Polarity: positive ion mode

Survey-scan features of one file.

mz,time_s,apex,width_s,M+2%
129.951,1140,4.1e0,5,-
258.885,1141,2.1e1,4,-
163.942,1141,2.3e1,7,-
149.957,1142,9.1e0,7,-
139.027,1142,4.1e0,7,-
114.974,1143,1.2e1,3,-
112.961,1144,7.8e0,5,-
146.942,1144,2.3e1,6,-
163.946,1144,2.3e1,7,-
223.070,1144,5.1e0,5,-
137.970,1144,5.1e0,9,-
480.679,1144,2.0e0,4,-
100.934,1145,1.1e1,12,-
128.031,1146,5.7e0,7,-
118.943,1147,4.1e1,20,-
154.974,1147,1.0e1,5,-
147.956,1147,3.0e0,5,-
107.950,1147,1.8e1,4,-
100.928,1147,5.1e0,3,-
111.976,1148,6.1e0,4,-
453.781,1148,8.8e0,6,-
117.935,1149,3.9e1,12,-
130.012,1149,5.1e0,4,-
287.894,1150,6.1e0,3,-
131.957,1150,3.1e0,5,-
263.862,1151,1.2e1,6,-
281.055,1152,9.1e0,3,-
110.966,1152,3.0e0,3,-
256.888,1153,6.7e0,4,-
420.795,1153,4.1e0,5,-
142.961,1153,1.9e1,4,-
156.969,1153,8.1e0,3,-
137.965,1154,7.1e0,4,-
107.003,1154,2.0e0,5,-
111.972,1154,4.1e0,3,-
186.957,1155,3.5e1,12,-
112.959,1155,7.1e0,2,-
130.969,1155,3.5e1,7,-
158.005,1156,5.1e0,3,-
163.941,1156,2.4e1,9,-
